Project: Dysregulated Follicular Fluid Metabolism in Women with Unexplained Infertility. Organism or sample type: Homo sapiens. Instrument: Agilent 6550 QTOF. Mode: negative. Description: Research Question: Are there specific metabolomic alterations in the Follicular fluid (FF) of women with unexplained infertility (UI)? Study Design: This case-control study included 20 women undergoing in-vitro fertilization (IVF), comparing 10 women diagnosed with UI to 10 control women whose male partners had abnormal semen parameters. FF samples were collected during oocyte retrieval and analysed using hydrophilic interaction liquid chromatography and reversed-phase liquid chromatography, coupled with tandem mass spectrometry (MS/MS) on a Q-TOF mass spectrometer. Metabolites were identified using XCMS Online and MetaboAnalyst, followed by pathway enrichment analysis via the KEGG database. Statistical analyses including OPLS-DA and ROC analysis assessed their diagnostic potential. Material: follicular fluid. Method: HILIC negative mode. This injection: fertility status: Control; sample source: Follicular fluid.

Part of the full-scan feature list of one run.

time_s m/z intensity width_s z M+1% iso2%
977 116.0344 1.1e3 20 - - -
980 218.9887 1.8e3 41 - - -
980 216.9090 1.8e3 31 - - -
981 124.9907 4.4e4 15 1 4 6
981 190.8912 1.3e3 12 - - -
981 192.8899 1.1e3 12 - - -
981 201.1040 1.0e3 23 - - -
984 260.9166 2.1e3 72 1 20 19
986 106.9795 1.3e3 16 - - -
987 258.9201 7.8e3 63 - - -
987 182.9365 5.6e3 16 - - -
987 192.9904 1.5e3 38 - - -
987 204.9896 1.4e3 44 - - -
987 210.9742 1.1e3 21 - - -
990 184.9339 2.5e3 15 - - -
990 330.9176 1.7e3 55 - - -
990 339.0127 1.3e3 11 - - -
990 228.9932 1.1e3 24 - - -
991 257.9234 1.9e3 61 - - -
991 259.9198 1.7e3 62 - - -
991 214.9617 1.0e3 15 - - -
992 276.9314 1.9e3 50 - - -
992 172.9906 1.2e3 32 - - -
992 179.9229 1.0e3 21 - - -
994 198.9533 5.2e3 44 - - -
994 312.9044 2.9e3 27 - - -
994 158.9784 2.5e3 20 1 18 -
994 173.9567 1.3e3 61 - - -
994 200.9498 1.3e3 75 - - -
997 128.8912 4.9e4 24 1 12 109
997 132.8849 2.0e4 31 1 10 -
997 155.9106 3.1e3 24 - - -
997 157.9070 2.5e3 24 1 15 27
997 197.9574 1.5e3 34 - - -
997 222.8455 1.2e3 8 - - -
997 270.9629 1.1e3 28 - - -
997 230.9032 1.0e3 24 - - -
999 153.8679 2.3e3 29 - - -
999 134.9750 1.3e3 23 - - -
1003 166.9234 2.0e3 34 - - -
1003 299.8195 1.6e3 21 - - -
1005 174.9548 2.3e4 30 - - -
1005 164.9258 5.5e3 41 - - -
1005 297.8213 2.1e3 21 - - -
1005 155.8661 1.7e3 25 - - -
1005 120.9374 1.1e3 22 - - -
1008 161.8413 1.3e4 23 - - -
1008 159.8440 1.3e4 21 - - -
1008 184.8755 3.5e3 21 - - -
1010 219.8446 3.6e4 19 - - -
1010 257.8184 2.4e4 19 - - -
1010 255.8210 2.4e4 19 - - -
1010 221.8417 2.3e4 16 1 8 17
1010 259.8150 8.9e3 19 - - -
1010 220.8448 3.3e3 16 - - -
1010 134.8659 3.3e3 17 - - -
1010 130.9652 2.9e3 31 - - -
1010 249.0355 2.8e3 31 - - -
1010 203.0810 2.4e3 63 1 15 -
1010 256.8205 2.2e3 16 - - -
1010 217.8489 2.0e3 21 - - -
1010 258.8185 1.9e3 50 - - -
1010 373.9025 1.6e3 21 - - -
1010 371.9050 1.4e3 24 - - -
1010 335.9254 1.3e3 21 - - -
1010 186.8728 1.3e3 19 - - -
1010 201.1032 1.2e3 21 - - -
1013 116.0355 1.6e3 33 - - -
1014 245.0919 3.1e4 52 1 15 -
1014 163.8384 8.3e3 24 - - -
1014 116.0491 1.7e3 33 - - -
1016 164.8353 5.8e4 122 1 7 18
1018 160.8414 2.0e5 129 - - -
1018 162.8385 2.0e5 126 - - -
1018 158.8456 9.2e3 136 - - -
1025 178.8228 1.5e3 40 - - -
1026 170.8326 1.5e5 33 1 5 80
1027 168.8355 9.5e4 34 - - -
1027 173.8301 7.3e3 34 - - -
1027 175.8270 2.5e3 32 - - -
1028 174.8275 5.4e4 33 - - -
1028 176.8249 1.3e4 37 - - -
1028 308.6938 1.6e3 10 - - -
1028 444.5586 1.3e3 11 - - -
1028 304.6997 1.3e3 11 - - -
1030 306.6968 1.4e3 12 - - -
1030 136.8665 1.3e3 21 - - -
1035 257.0695 1.3e3 61 - - -
1038 176.0431 1.4e3 104 - - -
1049 175.0421 1.1e4 108 - - -
1059 330.9193 1.1e3 50 - - -
1065 256.8209 1.6e3 89 - - -
1068 249.0370 1.7e3 84 - - -
1077 247.0397 4.4e3 87 - - -
1077 261.8131 1.0e3 134 - - -
1079 253.8261 1.4e3 61 - - -
1080 230.9544 1.3e3 29 - - -
1083 258.8147 1.2e3 13 - - -
1084 306.9369 1.5e3 87 - - -
1090 198.9528 1.3e3 45 - - -
1091 128.8908 4.1e3 101 - - -
1095 263.8518 1.1e3 37 - - -
1097 130.8879 4.6e3 105 - - -
1097 258.8181 1.5e3 92 - - -
1097 180.9739 1.1e3 30 - - -
1103 210.9488 1.2e3 108 - - -
1104 182.9536 1.1e3 100 - - -
1105 144.8687 1.9e4 132 - - -
1106 228.9594 1.3e3 65 - - -
1107 260.9272 1.1e3 16 - - -
1115 246.0920 1.2e3 14 - - -
1116 184.9495 1.5e3 98 - - -
1116 230.9549 1.4e3 54 - - -
1121 116.9275 1.1e3 90 - - -
1125 150.8601 1.5e3 104 - - -
1125 246.9264 1.1e3 78 - - -
1129 148.8624 7.1e3 107 - - -
1130 118.0294 1.1e3 117 - - -
1131 178.9765 2.2e3 105 - - -
1137 262.7837 1.3e3 23 - - -
1139 132.8852 2.0e3 100 - - -
1143 134.8648 5.3e3 19 - - -
1143 136.8624 2.1e3 17 - - -
1143 168.9484 1.2e3 71 - - -
1145 223.8367 1.3e3 69 - - -
1145 310.8815 1.0e3 16 - - -
1147 312.8810 2.8e3 66 - - -
1147 314.8787 1.6e3 81 - - -
1149 132.9957 1.2e3 25 - - -
1151 179.8396 1.1e3 29 - - -
1154 157.8615 2.6e3 231 - - -
1155 354.9926 1.3e3 119 - - -
1158 141.8686 1.2e3 77 - - -
1172 178.9735 1.4e3 11 - - -
1176 180.9732 1.0e3 123 - - -
1177 245.0920 4.3e4 132 - - -
1177 154.8981 3.9e3 73 - - -
1187 203.0812 3.6e3 136 - - -
1188 246.0948 6.6e3 125 - - -
1188 116.0491 1.7e3 134 - - -
1190 116.0352 2.5e3 121 - - -
1191 306.0738 1.3e3 38 - - -
1195 303.0502 4.1e3 143 - - -
1196 201.1021 1.7e3 98 - - -
1197 305.0475 1.3e3 114 - - -
1201 247.0410 1.2e3 87 - - -
1203 124.8900 1.1e3 202 - - -
1221 202.8024 1.1e3 22 - - -
1238 223.8367 1.2e3 61 - - -
1259 178.9764 1.6e3 115 - - -
1263 259.8144 1.1e3 122 - - -
1278 132.8848 1.1e3 38 - - -
1291 409.6545 1.6e3 208 - - -
1302 184.8753 1.1e3 65 - - -
1302 141.8683 1.1e3 61 - - -
1305 166.9230 1.1e3 71 - - -
1310 303.0482 1.7e3 24 - - -
1373 259.8149 1.3e3 45 - - -
